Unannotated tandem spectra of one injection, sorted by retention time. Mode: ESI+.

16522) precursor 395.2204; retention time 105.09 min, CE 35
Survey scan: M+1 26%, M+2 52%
313.205;28, 354.098;999, 371.715;22, 377.380;69

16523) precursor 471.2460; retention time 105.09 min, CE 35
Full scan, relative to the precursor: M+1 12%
176.986;53, 217.927;482, 220.066;22, 275.058;36, 327.652;38, 384.060;56, 407.361;28, 415.158;23, 424.802;48, 427.298;21, 429.512;101, 430.160;999, 445.991;28, 447.317;133, 448.016;67, 449.878;20, 453.009;28, 459.547;24, 463.307;25

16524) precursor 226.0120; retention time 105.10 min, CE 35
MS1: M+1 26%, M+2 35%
104.956;36, 106.974;26, 120.068;48, 147.186;29, 180.951;34, 184.921;999, 191.056;21, 202.931;38, 205.168;81, 208.143;353, 209.011;28

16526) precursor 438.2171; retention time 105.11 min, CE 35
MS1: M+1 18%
150.936;65, 183.089;81, 197.959;147, 198.954;101, 292.173;143, 298.692;108, 336.078;90, 344.018;76, 354.297;65, 364.102;82, 391.007;139, 392.471;95, 396.841;594, 402.252;91, 408.792;100, 411.352;150, 414.937;93, 420.236;999, 421.346;241, 422.867;162, 423.764;78, 429.199;195

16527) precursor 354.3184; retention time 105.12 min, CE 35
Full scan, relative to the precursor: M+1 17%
295.173;55, 313.134;999, 330.971;352, 336.159;30

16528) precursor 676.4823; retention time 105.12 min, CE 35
309.985;66, 389.258;203, 439.002;165, 493.360;188, 499.882;307, 573.674;73, 575.084;78, 578.131;70, 600.250;98, 604.572;76, 626.544;87, 630.404;90, 634.303;70, 635.048;193, 635.780;73, 640.312;85, 649.208;95, 653.022;107, 658.277;999, 659.418;333, 660.294;80, 667.851;140

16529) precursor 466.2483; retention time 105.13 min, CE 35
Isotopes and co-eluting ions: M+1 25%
329.248;62, 333.978;56, 336.688;66, 346.243;79, 367.764;58, 403.049;111, 409.731;55, 412.248;83, 419.885;60, 422.851;163, 425.004;695, 425.864;97, 433.942;72, 436.212;74, 437.834;287, 439.080;205, 443.224;75, 445.328;131, 447.427;119, 448.127;999, 449.240;131, 457.463;75

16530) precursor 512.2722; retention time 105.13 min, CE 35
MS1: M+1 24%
274.995;83, 426.449;127, 430.270;165, 433.105;127, 449.122;117, 452.029;169, 453.106;462, 459.435;165, 466.116;342, 467.031;107, 469.333;245, 470.666;362, 471.337;528, 483.719;98, 485.248;95, 486.227;146, 488.714;101, 494.178;376, 495.372;999, 496.490;143, 502.816;185, 503.514;150

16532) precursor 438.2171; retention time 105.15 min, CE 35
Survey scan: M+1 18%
172.109;53, 291.997;70, 321.831;56, 336.103;66, 347.940;60, 348.856;145, 352.134;61, 378.932;101, 392.138;83, 393.901;83, 395.099;66, 396.898;343, 402.159;74, 407.999;83, 409.866;80, 414.965;105, 418.078;88, 420.274;999, 421.192;89, 423.199;79, 424.249;75, 428.745;123

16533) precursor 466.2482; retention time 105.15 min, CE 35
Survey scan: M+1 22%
338.084;131, 346.426;75, 350.349;71, 352.045;170, 373.148;131, 376.734;84, 378.876;73, 401.948;139, 406.680;92, 419.778;128, 422.287;100, 422.915;152, 425.026;822, 425.857;119, 426.704;89, 436.124;75, 438.051;130, 438.905;123, 443.194;104, 448.227;999, 456.827;100, 457.920;107

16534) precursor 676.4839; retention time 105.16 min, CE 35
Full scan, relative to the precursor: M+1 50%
300.811;86, 353.859;114, 410.480;112, 441.666;86, 462.653;149, 494.337;106, 521.595;114, 542.192;88, 543.291;161, 617.197;153, 618.590;156, 632.898;115, 640.279;152, 641.354;99, 648.620;199, 652.294;168, 656.508;179, 658.292;999, 659.162;382, 660.168;94, 668.000;106, 673.515;101

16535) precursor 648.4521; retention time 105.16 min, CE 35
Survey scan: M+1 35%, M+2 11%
411.124;999, 411.993;109, 454.017;129, 459.387;125, 465.011;112, 527.875;120, 533.938;357, 541.848;111, 589.095;131, 601.870;476, 603.026;189, 604.251;112, 605.240;265, 607.003;135, 612.502;160, 619.443;167, 627.184;286, 629.598;217, 630.437;395, 631.275;219, 632.259;127, 638.633;233

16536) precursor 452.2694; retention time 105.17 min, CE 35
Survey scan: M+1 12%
361.988;872, 380.811;239, 389.121;401, 390.338;205, 393.130;695, 394.227;261, 396.056;262, 400.172;268, 405.833;930, 407.132;616, 408.371;339, 410.724;999, 411.427;534, 413.170;236, 423.330;217, 431.153;413, 434.166;773, 435.063;244, 436.713;459, 440.182;324, 442.888;515, 445.052;229

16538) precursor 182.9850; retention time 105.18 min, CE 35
141.868;999

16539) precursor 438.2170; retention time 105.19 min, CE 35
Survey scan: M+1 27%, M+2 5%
291.945;72, 306.054;73, 348.071;140, 349.005;147, 349.884;64, 363.180;66, 368.069;63, 378.235;104, 379.130;110, 383.809;80, 391.947;207, 394.124;72, 395.036;83, 396.419;76, 397.149;204, 409.958;113, 413.653;86, 414.800;69, 420.072;999, 421.062;199, 428.759;90, 429.929;99

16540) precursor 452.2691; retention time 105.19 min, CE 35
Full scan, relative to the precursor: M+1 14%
323.004;153, 351.708;184, 361.825;838, 380.049;183, 388.327;121, 394.223;135, 403.786;166, 405.951;651, 406.757;259, 408.131;292, 410.109;268, 410.952;999, 411.785;184, 415.992;173, 422.106;150, 423.767;145, 428.833;228, 434.065;669, 435.138;255, 436.883;406, 443.512;161, 446.125;137

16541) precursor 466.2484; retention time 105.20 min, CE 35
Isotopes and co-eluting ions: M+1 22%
356.349;105, 364.113;140, 381.929;115, 406.908;109, 412.303;128, 420.159;117, 421.095;167, 422.171;114, 423.138;186, 425.403;333, 432.263;119, 435.304;199, 436.324;211, 439.146;216, 442.752;202, 443.803;228, 445.276;288, 447.529;170, 448.181;999, 451.056;184, 451.837;129, 453.371;93

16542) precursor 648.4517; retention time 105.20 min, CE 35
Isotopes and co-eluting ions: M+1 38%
336.113;344, 411.183;709, 485.833;250, 502.270;469, 519.481;234, 548.332;201, 588.412;201, 589.784;517, 594.375;306, 601.879;419, 602.739;300, 604.314;541, 605.158;182, 606.367;282, 607.142;207, 609.376;295, 619.236;391, 624.141;243, 625.111;242, 630.305;999, 631.305;828, 633.131;374

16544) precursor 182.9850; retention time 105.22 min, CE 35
141.902;999

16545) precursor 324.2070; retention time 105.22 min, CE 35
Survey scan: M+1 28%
212.099;34, 268.170;999

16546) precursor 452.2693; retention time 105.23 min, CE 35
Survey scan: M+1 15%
339.899;166, 361.895;407, 365.735;137, 375.425;136, 389.874;178, 393.081;164, 394.226;202, 405.856;677, 406.693;205, 407.467;325, 408.108;185, 411.026;928, 424.294;170, 428.366;264, 430.973;460, 431.972;151, 434.202;999, 435.145;547, 436.815;493, 437.461;257, 438.928;131, 442.387;254

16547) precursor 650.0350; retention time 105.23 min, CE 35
337.219;144, 386.274;113, 410.956;470, 412.175;129, 437.227;214, 511.269;112, 539.590;109, 562.029;132, 575.208;100, 583.517;340, 593.344;104, 600.411;133, 603.781;164, 605.027;145, 605.887;100, 607.976;249, 626.594;170, 628.585;345, 631.415;551, 632.531;999, 633.462;127, 641.308;97

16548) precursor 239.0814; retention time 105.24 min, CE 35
161.012;34, 197.874;26, 221.027;999

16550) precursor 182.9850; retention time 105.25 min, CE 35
141.843;999

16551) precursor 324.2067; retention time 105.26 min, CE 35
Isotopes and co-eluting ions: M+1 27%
212.135;31, 268.173;999, 283.014;23

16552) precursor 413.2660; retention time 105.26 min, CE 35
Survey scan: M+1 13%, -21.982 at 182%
171.030;69, 173.908;37, 174.968;76, 189.003;104, 301.086;999, 313.257;40, 322.930;54, 338.301;47, 350.903;54, 354.235;63, 367.164;222, 368.074;45, 369.099;98, 371.305;89, 372.011;308, 372.895;37, 386.333;50, 390.305;77, 395.107;885, 396.143;321, 398.099;45, 404.034;49

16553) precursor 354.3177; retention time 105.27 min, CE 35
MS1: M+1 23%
129.067;21, 206.956;22, 295.173;146, 308.042;27, 313.128;999, 325.065;22, 326.145;43, 327.285;20, 331.050;286, 333.869;23, 336.099;61, 336.921;21

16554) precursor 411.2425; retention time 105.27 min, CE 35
154.844;36, 174.021;75, 310.171;110, 312.257;139, 320.849;25, 347.119;32, 349.804;23, 352.187;68, 353.097;45, 354.850;26, 366.137;225, 367.168;36, 368.166;36, 369.995;999, 383.134;21, 384.103;32, 386.419;24, 393.146;98, 394.100;709, 395.090;109, 401.768;21

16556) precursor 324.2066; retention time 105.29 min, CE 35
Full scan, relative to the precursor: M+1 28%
212.141;29, 268.114;999

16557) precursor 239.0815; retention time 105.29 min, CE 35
160.989;34, 195.082;21, 197.907;25, 221.052;999

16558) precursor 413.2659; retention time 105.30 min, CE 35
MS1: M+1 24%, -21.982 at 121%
170.851;72, 174.034;47, 174.954;62, 189.059;92, 285.178;42, 299.357;65, 301.128;806, 353.380;59, 354.260;94, 356.152;43, 357.082;53, 367.080;294, 369.278;64, 370.951;73, 371.991;335, 385.127;67, 386.222;76, 389.708;68, 391.006;61, 395.129;999, 396.138;303, 397.708;78

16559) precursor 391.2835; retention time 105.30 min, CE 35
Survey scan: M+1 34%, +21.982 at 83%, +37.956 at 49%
148.988;238, 150.022;105, 266.054;72, 299.170;93, 300.068;91, 302.745;422, 322.721;52, 327.942;48, 336.165;53, 346.324;180, 347.924;199, 349.201;61, 350.988;288, 351.902;92, 360.433;52, 364.103;999, 364.765;149, 365.408;92, 374.146;945, 375.102;158, 377.079;53, 383.040;147

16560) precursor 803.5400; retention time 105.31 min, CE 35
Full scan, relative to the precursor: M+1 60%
405.208;55, 413.289;999, 454.708;44, 476.282;51, 489.419;79, 558.323;78, 560.523;81, 647.404;144, 666.933;63, 670.872;65, 691.100;39, 702.876;43, 715.167;105, 730.755;163, 746.516;59, 749.856;209, 755.157;80, 759.320;57, 762.668;96, 768.259;41, 775.165;39, 786.699;65

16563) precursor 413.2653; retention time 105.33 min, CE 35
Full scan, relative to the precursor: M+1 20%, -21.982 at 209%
170.989;52, 189.011;73, 301.148;729, 322.963;58, 338.274;68, 339.243;50, 354.089;66, 367.043;252, 368.980;98, 370.018;52, 371.385;107, 372.213;268, 377.101;57, 384.410;55, 385.095;66, 386.065;72, 392.853;47, 395.097;999, 396.151;237, 397.102;55, 398.217;48, 403.845;47

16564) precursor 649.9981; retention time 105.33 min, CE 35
411.185;999, 412.069;134, 494.138;162, 495.441;136, 560.598;146, 587.148;127, 588.022;136, 593.186;175, 596.140;166, 603.593;448, 605.926;277, 607.930;135, 608.735;225, 611.206;123, 614.304;118, 626.386;218, 629.213;155, 631.586;741, 632.201;312, 632.801;529, 634.725;185, 635.864;156

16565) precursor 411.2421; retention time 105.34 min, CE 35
155.004;27, 173.982;94, 265.107;31, 303.217;47, 310.137;139, 312.134;134, 320.858;51, 352.089;66, 353.111;64, 364.954;40, 366.061;261, 367.108;37, 368.178;68, 370.046;987, 370.734;30, 387.328;74, 387.946;52, 388.765;26, 394.089;999, 395.250;151, 401.763;25

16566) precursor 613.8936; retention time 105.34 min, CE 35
300.852;120, 306.129;108, 307.297;101, 410.098;879, 411.948;101, 464.773;108, 466.273;999, 467.775;86, 499.940;121, 537.050;122, 540.262;172, 554.156;188, 554.960;91, 567.157;139, 568.110;300, 572.717;171, 582.174;147, 589.978;193, 591.108;117, 593.088;229, 595.253;476, 596.025;757

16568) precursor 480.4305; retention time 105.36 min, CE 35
318.655;174, 376.148;95, 389.728;752, 390.896;128, 416.132;91, 420.954;96, 424.013;90, 434.110;280, 434.980;239, 435.914;420, 436.816;286, 438.744;525, 439.426;143, 444.405;158, 456.737;116, 457.951;118, 459.417;288, 462.263;999, 463.331;283, 464.918;415, 471.110;337, 471.747;118

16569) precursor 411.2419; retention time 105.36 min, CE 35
173.987;82, 265.180;51, 303.107;46, 310.187;148, 312.040;200, 320.883;54, 324.013;29, 352.246;60, 353.001;49, 364.986;40, 366.128;340, 367.180;44, 368.161;75, 370.004;972, 383.230;42, 386.295;30, 388.693;35, 392.379;29, 393.410;217, 394.106;999, 395.082;171, 395.936;32

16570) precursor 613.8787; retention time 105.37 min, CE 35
307.320;85, 359.044;112, 410.139;722, 466.130;999, 467.958;207, 477.901;115, 506.933;88, 539.719;91, 545.582;95, 554.595;265, 567.067;214, 569.343;141, 572.619;116, 585.645;123, 590.103;228, 590.972;227, 591.830;99, 595.078;343, 595.911;333, 596.578;220, 599.404;83, 604.550;213

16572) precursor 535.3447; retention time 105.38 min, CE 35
264.905;73, 267.108;102, 281.119;565, 296.307;34, 311.259;34, 440.730;33, 476.287;86, 489.115;98, 490.890;78, 493.551;164, 499.212;93, 503.344;33, 504.814;92, 505.987;34, 507.402;69, 512.941;41, 516.125;32, 517.182;389, 518.706;148, 519.333;999, 520.310;55, 525.915;107

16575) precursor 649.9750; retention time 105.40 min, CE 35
411.156;948, 412.231;320, 447.443;269, 463.286;189, 496.316;196, 502.132;163, 571.634;389, 576.836;194, 590.214;248, 593.355;230, 594.268;295, 604.066;171, 605.347;334, 606.510;254, 608.380;308, 619.802;312, 628.345;265, 629.755;159, 631.081;171, 631.728;999, 632.548;580, 634.652;313

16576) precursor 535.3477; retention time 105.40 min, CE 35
265.165;46, 267.024;126, 281.117;406, 298.729;33, 423.188;34, 463.019;41, 474.795;36, 488.853;62, 490.826;67, 493.593;32, 494.211;71, 499.242;57, 506.722;68, 512.610;51, 514.361;34, 516.698;73, 517.389;150, 518.535;74, 519.219;999, 520.726;73, 525.881;31, 528.572;43

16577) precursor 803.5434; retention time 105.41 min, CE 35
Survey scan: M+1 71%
330.192;272, 333.254;234, 413.193;999, 586.931;183, 615.959;433, 631.204;155, 675.088;162, 689.876;411, 690.603;290, 698.642;181, 704.398;157, 729.627;165, 745.696;296, 757.278;265, 766.362;214, 770.817;340, 773.356;240, 774.922;301, 775.967;753, 785.056;254, 785.816;316, 786.583;584

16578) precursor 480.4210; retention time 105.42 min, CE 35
389.776;448, 390.803;102, 392.903;86, 420.516;69, 422.495;67, 434.099;282, 435.086;261, 435.916;278, 437.172;109, 439.067;476, 448.131;92, 449.686;201, 452.852;189, 454.863;96, 459.066;117, 462.069;999, 463.126;279, 464.844;427, 465.929;272, 468.106;90, 470.880;82, 476.470;76

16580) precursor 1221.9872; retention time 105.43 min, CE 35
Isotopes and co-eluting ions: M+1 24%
665.981;28, 766.082;50, 778.204;50, 858.040;30, 866.179;29, 877.996;215, 879.077;33, 890.001;156, 891.094;47, 977.986;281, 978.980;89, 990.012;418, 991.047;79, 1069.911;35, 1089.905;999, 1090.925;206

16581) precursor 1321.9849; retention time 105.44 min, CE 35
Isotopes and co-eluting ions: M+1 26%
666.090;36, 754.997;28, 766.214;51, 777.899;35, 865.943;64, 867.069;42, 878.037;198, 879.051;64, 965.925;40, 966.752;26, 977.984;313, 978.934;91, 989.971;375, 991.021;82, 1070.135;27, 1078.005;241, 1079.068;83, 1089.936;779, 1091.048;143, 1170.026;26, 1189.926;999, 1190.919;223

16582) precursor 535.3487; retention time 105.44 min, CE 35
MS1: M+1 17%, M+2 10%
251.098;34, 267.078;125, 281.183;631, 440.377;28, 472.958;36, 480.876;46, 481.571;30, 489.098;58, 491.056;46, 493.799;110, 494.764;42, 504.102;40, 506.036;50, 506.737;29, 511.481;36, 512.123;41, 514.605;35, 517.280;109, 518.483;108, 519.208;999, 519.930;39, 523.399;48

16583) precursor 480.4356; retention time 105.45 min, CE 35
338.711;125, 359.917;112, 389.777;757, 390.726;340, 391.949;113, 400.282;108, 420.224;163, 421.110;356, 421.910;247, 434.031;279, 434.868;457, 435.924;308, 436.860;193, 438.383;210, 452.267;275, 453.018;169, 457.134;247, 462.461;999, 463.686;188, 464.808;566, 466.431;350, 471.122;303

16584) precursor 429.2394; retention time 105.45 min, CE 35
311.289;135, 318.836;114, 340.975;503, 344.824;107, 369.104;111, 370.164;280, 371.456;103, 382.991;264, 384.194;108, 385.140;178, 385.965;111, 388.074;204, 392.724;106, 399.043;125, 401.389;83, 404.943;126, 407.357;153, 411.067;999, 412.142;185, 414.101;108, 415.363;108, 420.139;86

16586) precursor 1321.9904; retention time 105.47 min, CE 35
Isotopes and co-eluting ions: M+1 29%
765.973;66, 778.036;26, 858.031;22, 865.937;60, 867.068;20, 877.953;199, 879.098;25, 958.050;27, 966.123;21, 977.939;270, 978.978;44, 989.988;288, 990.827;48, 1077.946;212, 1079.012;79, 1089.988;599, 1091.027;100, 1169.924;23, 1189.904;999, 1191.017;236

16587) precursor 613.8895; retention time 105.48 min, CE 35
356.184;185, 358.064;158, 397.445;165, 410.167;702, 440.014;210, 466.198;999, 476.870;190, 485.255;382, 511.347;422, 522.448;177, 551.355;170, 554.665;205, 561.830;245, 567.766;159, 570.106;486, 572.323;214, 577.348;159, 582.818;192, 585.379;174, 594.099;250, 595.201;661, 596.226;885

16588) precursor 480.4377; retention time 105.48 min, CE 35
281.169;157, 333.169;117, 377.896;126, 389.810;999, 390.857;272, 400.788;126, 407.186;119, 420.053;233, 434.685;778, 435.840;870, 437.072;194, 438.877;402, 441.017;144, 450.341;120, 452.183;355, 457.080;603, 462.112;955, 463.256;216, 464.720;658, 466.049;222, 469.317;125, 470.901;99

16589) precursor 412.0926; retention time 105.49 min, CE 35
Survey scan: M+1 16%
174.000;101, 265.123;43, 303.051;20, 310.212;24, 337.371;51, 349.778;22, 351.997;20, 353.124;26, 366.076;227, 367.205;76, 368.177;60, 369.204;45, 370.064;154, 371.015;100, 376.014;28, 384.190;31, 394.072;999, 395.095;270, 396.331;25

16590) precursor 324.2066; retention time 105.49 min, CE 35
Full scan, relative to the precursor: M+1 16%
212.049;20, 213.105;29, 268.171;455, 269.113;999, 278.879;26, 281.247;31, 282.172;33, 283.917;60, 284.773;21, 293.182;47, 296.961;27, 306.984;148, 315.724;24

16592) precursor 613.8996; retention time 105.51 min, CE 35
288.272;132, 397.941;119, 407.422;194, 410.074;914, 418.476;130, 446.151;103, 466.149;999, 500.383;182, 507.191;261, 524.921;172, 545.095;211, 556.876;107, 563.639;165, 567.341;257, 570.239;281, 577.009;128, 581.501;160, 586.811;111, 592.221;179, 593.326;103, 595.706;601, 596.909;181

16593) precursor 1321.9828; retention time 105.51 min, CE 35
765.940;38, 778.053;22, 866.044;64, 867.000;25, 877.993;234, 958.082;28, 966.018;34, 977.915;247, 979.032;96, 989.905;323, 991.080;30, 1069.959;34, 1077.891;213, 1078.941;76, 1089.999;657, 1091.069;137, 1169.949;67, 1190.037;999, 1191.108;145

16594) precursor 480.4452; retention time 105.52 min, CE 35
302.270;110, 318.860;187, 352.292;121, 363.933;123, 389.828;577, 391.071;269, 434.851;768, 435.840;415, 438.019;115, 439.070;409, 443.653;121, 450.166;179, 451.257;265, 452.063;193, 456.864;244, 459.127;140, 462.066;999, 463.040;431, 464.237;160, 464.913;607, 465.710;281, 471.514;122

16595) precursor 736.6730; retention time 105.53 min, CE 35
314.997;258, 523.796;185, 559.193;200, 573.849;150, 574.511;186, 577.064;124, 621.887;190, 637.253;136, 646.383;121, 650.661;324, 663.345;192, 669.156;338, 670.698;258, 680.286;267, 683.040;247, 690.252;244, 706.096;424, 708.487;168, 713.944;278, 718.113;999, 719.370;302, 721.372;122

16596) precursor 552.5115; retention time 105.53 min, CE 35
356.743;179, 378.860;196, 429.048;206, 434.873;195, 437.852;186, 438.720;273, 460.494;216, 489.876;347, 491.693;260, 492.762;245, 497.159;178, 508.268;300, 511.174;373, 518.670;260, 520.902;224, 524.272;493, 528.805;281, 533.812;710, 534.837;999, 535.676;222, 536.750;185, 540.694;346

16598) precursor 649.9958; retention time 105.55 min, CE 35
253.977;177, 392.981;212, 411.195;314, 412.186;305, 540.002;161, 544.404;189, 561.418;211, 579.602;172, 587.054;174, 603.680;199, 606.946;328, 608.062;414, 609.228;209, 613.230;162, 617.376;178, 620.029;183, 626.744;246, 631.274;808, 632.150;999, 632.796;588, 634.671;217, 641.081;310

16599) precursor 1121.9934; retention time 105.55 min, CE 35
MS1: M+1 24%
565.801;24, 645.986;20, 666.964;43, 678.103;36, 765.910;60, 767.210;30, 778.029;136, 779.079;50, 790.048;37, 858.056;21, 877.886;233, 878.972;106, 890.087;295, 890.999;58, 969.873;25, 989.967;999, 991.043;185

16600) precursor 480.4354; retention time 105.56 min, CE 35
224.887;110, 228.112;92, 367.969;136, 389.836;316, 408.503;175, 421.325;170, 421.950;216, 433.983;238, 435.051;742, 435.975;377, 437.160;96, 438.893;270, 443.413;189, 445.780;234, 452.911;94, 457.347;624, 458.982;172, 462.049;999, 463.140;624, 464.796;442, 465.958;424, 471.163;562

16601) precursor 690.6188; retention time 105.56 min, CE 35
221.046;173, 317.074;74, 335.077;201, 418.091;150, 523.461;65, 556.655;102, 574.034;251, 631.192;121, 632.339;260, 645.044;459, 672.449;999, 674.507;176

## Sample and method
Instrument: LTQ-FT (Thermo Fisher Scientific)
Run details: a blank or control run
Project: LC-MS analysis of parsley
Accession: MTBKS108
